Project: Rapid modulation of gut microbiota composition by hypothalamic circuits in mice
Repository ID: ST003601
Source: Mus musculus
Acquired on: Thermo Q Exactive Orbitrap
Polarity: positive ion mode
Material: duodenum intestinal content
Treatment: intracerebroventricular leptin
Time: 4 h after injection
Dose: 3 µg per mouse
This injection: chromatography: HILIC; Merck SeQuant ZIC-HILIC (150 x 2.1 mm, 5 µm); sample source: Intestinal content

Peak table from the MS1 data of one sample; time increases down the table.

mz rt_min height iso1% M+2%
300.289 6.36 4.0e6 19 -
358.258 6.36 2.4e6 - -
454.316 6.36 2.1e6 27 -
516.299 6.42 7.8e6 29 -
156.138 6.42 6.9e6 11 -
428.300 6.42 3.2e6 24 -
402.284 6.47 2.2e6 - -
776.558 6.47 2.1e6 52 21
260.185 6.53 6.8e6 15 -
748.527 6.53 3.3e6 46 -
724.527 6.53 2.9e6 45 12
130.086 6.53 2.6e6 7 -
752.558 6.53 2.5e6 45 -
792.553 6.58 2.8e6 47 18
766.537 6.58 1.7e6 49 -
768.553 6.64 1.1e7 45 12
764.522 6.64 1.7e6 47 -
122.096 6.70 4.1e6 9 -
740.522 6.70 2.9e6 43 -
742.537 6.75 2.4e6 44 -
744.553 6.81 9.4e6 47 12
716.521 6.81 3.9e6 39 12
246.170 6.86 4.0e6 11 -
84.081 6.86 3.6e6 - -
533.325 6.92 6.5e7 31 4
516.299 6.92 1.3e7 27 3
498.288 6.92 2.6e6 28 3
142.123 7.02 5.8e6 8 -
116.107 7.08 4.2e7 6 -
344.254 7.08 4.6e6 17 3
84.081 7.08 3.9e6 6 -
61.040 7.08 2.4e6 - -
154.086 7.08 1.8e6 - -
83.060 7.13 1.6e8 0 -
232.154 7.13 1.0e8 12 1
81.045 7.13 1.6e7 4 3
84.064 7.13 8.0e6 2 -
245.186 7.13 7.3e6 13 -
95.060 7.13 6.9e6 - -
144.982 7.13 2.5e6 - -
344.206 7.19 4.9e6 17 -
130.123 7.19 3.4e6 8 -
130.159 7.19 1.7e6 9 -
342.238 7.24 4.3e6 16 -
61.040 7.30 9.6e6 1 -
123.055 7.30 6.7e6 6 -
497.133 7.30 4.3e6 22 -
514.160 7.30 2.0e6 27 -
137.046 7.35 7.8e7 5 -
330.238 7.35 1.8e6 - -
269.088 7.41 6.6e7 11 -
265.154 7.41 1.9e6 - -
114.091 7.46 3.9e6 7 -
788.543 7.46 1.8e6 46 18
328.223 7.52 1.0e7 16 2
106.068 7.52 8.9e6 - -
311.160 7.52 8.7e6 15 -
95.060 7.52 7.6e6 - -
427.291 7.52 4.6e6 22 -
318.300 7.52 2.8e6 20 -
279.170 7.52 2.6e6 - -
218.139 7.57 5.9e7 11 1
81.045 7.57 1.7e7 - -
549.320 7.57 3.2e6 30 -
130.086 7.57 3.1e6 6 -
86.096 7.57 1.7e6 - -
502.292 7.62 3.7e6 27 -
114.066 7.62 3.6e6 - -
130.123 7.62 3.3e6 7 -
100.076 7.62 3.2e6 - -
526.292 7.62 2.1e6 27 -
231.170 7.68 8.7e6 11 -
318.191 7.68 8.4e6 14 -
161.107 7.68 3.8e6 - -
144.102 7.68 2.2e6 - -
189.123 7.68 1.7e6 - -
342.238 7.68 1.7e6 17 -
83.060 7.73 1.1e8 - -
478.292 7.73 3.4e6 - -
482.324 7.79 3.5e7 24 4
81.045 7.79 1.7e7 - -
480.308 7.79 7.3e6 25 -
144.982 7.79 3.3e6 - -
316.223 7.79 2.7e6 12 -
160.133 7.84 5.5e8 9 -
83.060 7.84 1.5e8 - -
229.154 7.84 3.6e7 10 -
454.292 7.84 1.7e7 22 -
74.096 7.84 2.2e6 6 -
314.207 7.89 4.3e6 - -
160.140 7.89 3.4e6 - -
100.076 7.89 2.7e6 7 -
132.102 7.89 2.3e6 7 -
61.040 7.89 2.2e6 - -
90.091 7.89 1.7e6 - -
207.113 7.95 2.0e7 - -
114.091 7.95 5.7e6 6 -
834.599 8.06 1.3e7 49 25
766.573 8.06 5.4e6 46 -
810.600 8.12 4.1e7 50 13
806.569 8.12 1.8e7 49 -
808.583 8.12 1.4e7 47 -
384.114 8.12 3.1e6 15 -
782.569 8.17 9.3e7 49 -
780.553 8.17 2.8e6 45 -
756.553 8.23 4.6e6 46 -
302.207 8.23 3.0e6 14 -
60.081 8.23 1.8e6 - -
758.569 8.28 1.0e8 47 14
786.600 8.28 5.4e7 48 12
84.284 8.28 5.8e6 - -
166.086 8.34 1.4e8 10 -
120.081 8.34 2.3e7 - -
176.113 8.34 1.8e7 - -
129.105 8.34 2.7e6 - -
734.569 8.39 3.0e6 46 -
104.107 8.45 1.4e9 7 -
182.030 8.45 3.8e6 - -
207.206 8.50 2.2e7 - -
104.111 8.50 1.2e7 - -
104.103 8.50 1.2e7 - -
104.104 8.50 7.2e6 - -
105.104 8.50 6.1e6 8 -
95.060 8.50 5.1e6 - -
104.112 8.50 4.6e6 - -
104.135 8.50 4.4e6 - -
60.081 8.50 3.6e6 8 -
104.112 8.50 2.9e6 - -
104.107 8.55 1.7e9 6 -
132.102 8.55 9.9e8 6 -
139.119 8.55 8.6e7 - -
86.096 8.55 2.6e7 5 -
133.099 8.55 3.3e6 - -
263.139 8.55 1.9e6 11 -
204.123 8.60 1.0e8 9 -
114.066 8.60 7.6e7 4 -
81.045 8.60 1.9e7 6 -
159.113 8.60 2.6e6 - -
813.683 8.66 3.2e6 55 15
160.133 8.66 3.1e6 - -
555.309 8.66 2.9e6 - -
366.202 8.66 2.4e6 - -
148.133 8.66 2.3e6 - -
118.065 8.66 1.9e6 - -
811.667 8.66 1.9e6 65 -
100.076 8.66 1.7e6 - -
83.060 8.71 1.2e8 - -
203.139 8.71 7.4e6 - -
229.154 8.71 5.0e6 12 -
470.297 8.71 1.8e6 - -
132.102 8.77 4.9e8 - -
703.574 8.77 9.7e7 42 10
139.119 8.77 9.5e7 - -
262.164 8.77 6.0e6 11 -
138.116 8.77 4.5e6 - -
92.110 8.77 3.2e6 - -
237.087 8.77 1.7e6 - -
701.558 8.77 1.6e6 - -
146.117 8.82 8.5e7 8 -
689.558 8.82 4.4e6 46 -
205.097 8.88 1.2e8 - -
544.339 8.88 3.6e7 29 -
81.045 8.88 1.9e7 - -
568.339 8.88 1.2e7 - -
123.055 8.88 3.1e6 6 -
237.123 8.88 2.5e6 - -
90.055 8.88 2.5e6 - -
520.340 8.93 8.8e7 29 -
130.086 8.93 4.3e7 6 2
248.149 8.93 2.6e7 12 -
416.249 8.93 3.2e6 - -
83.060 8.99 1.1e8 - -
524.371 9.04 6.4e7 29 5
522.356 9.04 1.6e7 29 -
613.281 9.04 9.8e6 30 8
90.091 9.04 7.4e6 4 -
510.355 9.04 2.5e6 - -
496.340 9.10 2.9e8 27 4
494.324 9.10 9.5e6 24 -
518.324 9.10 2.1e6 - -
150.058 9.15 1.1e8 7 4
156.072 9.15 3.4e7 - -
482.324 9.15 2.3e6 - -
138.048 9.15 2.2e6 - -
162.076 9.15 2.0e6 - -
468.308 9.15 1.6e6 - -
158.068 9.15 1.6e6 - -
143.118 9.21 4.9e6 - -
126.091 9.21 1.7e6 - -
145.133 9.21 1.7e6 - -
81.045 9.26 1.9e7 - -
100.076 9.26 2.6e6 6 -
383.228 9.26 1.7e6 18 -
120.102 9.31 8.8e7 0 -
121.105 9.31 4.8e6 8 -
102.091 9.31 3.5e6 5 -
146.117 9.31 1.9e6 - -
137.071 9.37 2.6e7 7 -
244.092 9.37 1.1e7 - -
112.050 9.37 4.5e6 - -
